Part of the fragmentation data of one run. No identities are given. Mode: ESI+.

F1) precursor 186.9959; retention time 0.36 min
104.9891;999
112.8925;184

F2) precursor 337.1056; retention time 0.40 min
96.9203;13
112.8976;16
114.8964;30
136.9391;59
138.9382;256
140.9356;64
172.9041;13
178.8752;13
180.9671;13
236.9174;146
238.9146;128
254.8246;16
254.8595;21
337.1068;999

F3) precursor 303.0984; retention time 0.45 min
94.9305;425
100.1158;88
122.9247;194
136.9397;816
136.9768;51
138.9246;129
138.9395;999
144.9247;105
218.9409;354
220.9359;293
220.9513;81
234.9126;134
258.9349;793
303.0990;972

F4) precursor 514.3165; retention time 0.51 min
55.0575;9
83.0869;28
100.1134;249
119.0864;129
135.0807;29
281.1389;24
415.2123;217
512.6835;9
514.3164;999

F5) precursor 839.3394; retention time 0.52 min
425.1366;316
453.1682;999
839.3408;127

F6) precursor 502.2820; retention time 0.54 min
70.0658;7
88.0777;203
88.1136;115
119.0866;89
135.0808;23
281.1366;18
415.2117;179
500.6982;9
502.2822;999

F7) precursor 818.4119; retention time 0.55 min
119.0858;120
135.0800;31
281.1377;60
387.1797;278
404.2071;135
415.2108;999
432.2379;466
818.4099;227

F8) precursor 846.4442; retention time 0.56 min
119.0863;128
135.0812;44
281.1391;85
415.2108;999
432.2377;471
846.4389;185

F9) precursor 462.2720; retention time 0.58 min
119.0847;196
120.0898;136
135.0840;34
136.0868;45
282.1468;23
283.1472;56
399.2208;14
416.1958;15
416.2196;49
417.2173;451
445.1222;25
445.2085;30
462.2754;999

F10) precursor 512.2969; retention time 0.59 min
81.0704;16
97.0743;27
98.0986;85
119.0820;30
415.2156;193
438.1977;94
454.1671;365
495.1887;181
512.3035;999

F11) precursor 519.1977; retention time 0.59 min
437.1908;999
478.1268;126

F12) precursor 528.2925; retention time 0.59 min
114.0938;62
119.0858;194
135.0757;56
199.9908;81
327.2078;165
334.0712;70
394.0837;133
415.2123;626
453.1789;82
454.1774;245
468.1338;410
493.3781;85
511.3633;65
528.2951;999

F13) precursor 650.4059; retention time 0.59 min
119.0828;64
135.0839;30
219.1738;857
235.0815;40
235.1831;359
236.1269;30
236.1420;30
236.1844;306
299.1461;45
415.2088;250
437.1906;108
454.1750;77
590.0823;64
650.3962;999

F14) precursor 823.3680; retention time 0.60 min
409.1613;201
437.1926;999
823.3640;196

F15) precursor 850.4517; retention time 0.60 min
119.0854;153
120.0889;144
415.2047;207
415.2216;184
416.2140;465
417.2175;999
418.2197;716
419.2187;230
432.2372;204
433.2387;418
434.2422;325
435.2543;310
437.1895;146
438.1960;140

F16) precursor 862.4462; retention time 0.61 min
119.0868;120
133.0701;40
279.1174;44
281.1364;78
297.1299;85
297.1428;40
415.2123;999
431.2068;204
432.2382;438
437.1853;61
448.2450;47
802.1725;34

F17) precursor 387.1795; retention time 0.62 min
69.0347;22
93.0712;28
103.0545;22
105.0702;641
119.0482;26
121.0644;118
147.0643;33
175.0149;118
267.1229;62
281.1035;40
331.1311;283
369.1726;23
387.1841;999

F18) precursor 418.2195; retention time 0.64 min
69.0355;20
108.0861;20
116.0599;28
117.0649;20
119.0859;531
120.0877;434
121.0924;144
122.0955;21
135.0804;68
136.0827;20
283.1349;31
401.0908;46
401.2109;29
418.2213;999

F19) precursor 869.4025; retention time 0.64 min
453.1679;400
454.1712;589
455.1688;999

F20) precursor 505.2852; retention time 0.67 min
88.0747;57
88.0789;157
88.1171;142
100.1202;30
418.2283;372
437.1946;95
437.2121;254
447.2081;289
505.2860;999

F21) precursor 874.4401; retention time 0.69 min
119.0858;70
415.2126;423
432.2381;80
443.2079;279
459.1766;50
460.1898;45
460.2694;999

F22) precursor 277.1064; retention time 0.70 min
98.9755;285
119.0880;39
133.0637;392
277.1099;999

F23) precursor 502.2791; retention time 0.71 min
70.0680;7
88.0772;238
88.1136;109
119.0862;106
135.0801;24
281.1365;24
415.2108;240
502.2820;999

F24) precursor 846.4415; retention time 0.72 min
119.0864;111
135.0813;33
281.1395;78
415.2116;999
432.2386;325
846.4413;130

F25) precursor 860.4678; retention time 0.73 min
119.0849;100
133.0991;42
281.1300;37
295.1571;43
415.2103;481
429.2263;999
432.2352;210
445.1145;39
446.1266;58
446.2574;537
454.1663;41
473.2675;35
474.2936;42

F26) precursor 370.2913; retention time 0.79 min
83.0483;91
83.0858;73
85.0258;214
100.1089;120
133.0650;69
135.0839;220
191.1756;193
228.0555;90
257.0616;224
311.2233;105
313.1208;529
314.1234;999
335.2593;73
353.1663;262

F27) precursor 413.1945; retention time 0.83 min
69.0351;54
83.0505;45
101.1130;33
105.0719;75
129.0597;56
133.0645;999
263.1258;212
279.1243;558
395.1904;49
413.1950;930

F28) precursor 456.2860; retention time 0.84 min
59.0621;95
88.0772;433
88.1131;317
156.1379;145
205.1490;61
375.3062;82
375.3295;61
403.3116;85
421.3200;87
439.3377;77
456.2795;999

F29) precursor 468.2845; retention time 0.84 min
55.0629;7
83.0880;25
100.1129;203
184.0712;28
331.1429;22
339.0163;17
395.1071;71
427.1399;31
433.1536;37
451.1631;117
451.1879;32
451.3597;19
468.2888;999

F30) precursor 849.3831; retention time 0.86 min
416.2105;48
417.2200;114
434.2354;40
435.1699;999
435.2553;36
437.1925;704
453.1655;75
849.3788;426

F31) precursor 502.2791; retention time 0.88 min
88.0771;245
88.1137;87
119.0870;112
133.0629;10
135.0798;26
161.1324;14
263.1273;14
281.1372;32
397.1928;9
415.2109;202
439.2579;14
457.2519;41
500.7393;12
502.2783;999

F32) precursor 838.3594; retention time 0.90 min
423.1564;853
424.1593;636
424.2348;38
437.2006;95
453.1671;999
454.1733;792
638.1601;226

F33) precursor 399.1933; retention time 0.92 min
119.0832;144
175.0120;90
180.9791;32
227.0463;86
235.1501;45
256.9639;232
283.1143;32
287.0678;247
299.1714;57
313.1323;50
338.9731;571
343.1324;999
399.1971;836

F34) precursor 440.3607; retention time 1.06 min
100.1113;539
119.0837;169
133.0590;108
133.0862;134
139.0740;160
180.9767;247
273.1470;208
283.1708;478
323.1997;174
341.2107;143
387.3185;152
405.2373;156
423.3371;758
440.3633;999

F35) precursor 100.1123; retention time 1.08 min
53.0427;44
55.0580;999
83.0883;702
100.1148;598

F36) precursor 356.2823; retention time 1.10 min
88.0754;180
88.1140;535
89.1163;172
90.0841;134
123.0826;90
128.0613;91
129.0675;290
198.1020;57
227.0458;863
267.1664;99
283.1093;862
283.1323;102
339.1718;999
356.2788;362

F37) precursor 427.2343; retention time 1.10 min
59.0625;999
100.1094;600
100.1153;200
101.1053;804
133.0686;461
198.9561;282

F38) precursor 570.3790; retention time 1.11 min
100.1142;127
119.0843;108
156.1401;61
184.0760;153
185.0779;129
186.0789;34
287.1439;43
393.0888;106
415.2119;163
428.9773;39
449.1512;86
471.2672;68
552.3414;103
570.3753;999

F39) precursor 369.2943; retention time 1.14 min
60.0833;40
60.0904;60
98.9863;52
102.1296;999
103.1311;431
119.0881;283
197.1276;73
267.1742;85
270.1783;43

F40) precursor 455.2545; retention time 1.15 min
59.0630;566
83.0892;28
100.1072;38
455.2512;999

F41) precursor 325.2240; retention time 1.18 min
59.0626;492
88.1103;19
100.1150;62
220.9799;61
267.1685;101
280.0887;155
308.2543;108
325.2252;999

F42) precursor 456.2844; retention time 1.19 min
59.0632;137
60.0670;27
60.0828;11
88.1096;18
100.1129;37
119.0874;16
156.1385;172
397.1963;68
456.2814;999

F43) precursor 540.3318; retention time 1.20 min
100.1150;45
119.0836;81
440.1201;63
441.2237;31
479.1889;65
480.1997;131
505.3852;134
540.3304;999

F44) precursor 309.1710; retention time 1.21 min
105.0723;44
131.0883;197
133.0632;833
144.0945;155
159.0751;108
159.1201;515
168.1150;111
231.1010;999
249.1186;746
309.1672;605

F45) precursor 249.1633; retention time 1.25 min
105.0728;51
133.0657;999
151.0747;92
165.0529;43
166.1321;248
201.0867;47
231.1096;126
234.1384;51

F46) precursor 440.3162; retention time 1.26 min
100.1120;635
123.0778;68
133.0750;142
205.1206;44
273.1499;203
440.3220;999

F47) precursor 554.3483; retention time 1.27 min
100.1125;124
119.0870;74
279.1235;35
321.1664;22
413.2679;207
455.2192;27
455.2454;226
494.3420;28
503.1969;85
507.2569;28
516.2383;29
519.3992;57
542.3334;78
554.3441;999

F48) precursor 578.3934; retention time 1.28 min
104.1072;31
184.0734;176
451.1613;55
502.3311;78
520.3379;999
561.2739;38
578.3889;100

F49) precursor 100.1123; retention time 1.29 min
53.0417;41
55.0579;999
83.0874;713
100.1142;578

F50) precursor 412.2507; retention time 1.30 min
83.0831;84
100.1127;999
412.2490;973

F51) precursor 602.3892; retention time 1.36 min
104.1085;59
184.0735;115
479.1889;51
483.2481;33
542.3258;70
544.3403;999
602.3915;172

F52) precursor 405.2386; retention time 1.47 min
129.0182;601
130.0217;330
131.0244;391
139.0028;382
185.0803;532
186.0842;372
187.0854;429
219.0380;244
260.1574;318
261.1605;361
275.1029;335
331.1660;873
363.2245;427
405.2387;999

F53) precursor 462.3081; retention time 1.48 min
59.0618;999
60.0646;228
60.0816;157
147.0255;49
341.0124;672
429.0868;419

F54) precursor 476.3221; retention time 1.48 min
74.0984;526
133.0843;21
431.1856;25
476.3182;999

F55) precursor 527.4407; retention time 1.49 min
59.0620;310
125.1024;77
125.1115;115
184.0745;155
313.2725;81
426.2273;71
510.3204;52
527.4365;999

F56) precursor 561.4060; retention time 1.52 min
59.0623;6
223.0288;10
283.0894;18
297.1010;9
339.2638;7
357.1226;10
357.1618;6
459.1869;85
501.1990;189
518.3038;12
543.3950;6
544.2145;10
561.3990;999

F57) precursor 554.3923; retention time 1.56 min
184.0740;142
478.3295;72
496.3403;999
554.3931;118

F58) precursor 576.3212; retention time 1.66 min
100.1126;89
183.0396;117
229.0021;295
379.1048;128
417.1617;44
435.1674;999
459.2450;56
477.2148;743
518.3290;74
576.3206;723

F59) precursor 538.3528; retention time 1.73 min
100.1139;248
159.1178;35
259.0102;82
259.0188;56
263.1310;74
305.1770;223
439.2487;150
465.1783;41
467.3964;39
503.4044;59
521.1923;72
521.2460;84
521.4266;80
538.3542;999

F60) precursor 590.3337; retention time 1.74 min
100.1115;54
165.0329;37
183.0417;91
229.0028;258
379.1057;107
435.1711;999
491.2329;478
510.4338;41
590.3392;758

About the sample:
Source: Homo sapiens
Study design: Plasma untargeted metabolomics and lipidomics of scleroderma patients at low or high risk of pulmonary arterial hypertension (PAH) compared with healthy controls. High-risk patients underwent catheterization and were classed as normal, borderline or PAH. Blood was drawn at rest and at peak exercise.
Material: plasma
Treatment: rest
Method: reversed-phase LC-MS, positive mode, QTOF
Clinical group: scleroderma with PAH
Data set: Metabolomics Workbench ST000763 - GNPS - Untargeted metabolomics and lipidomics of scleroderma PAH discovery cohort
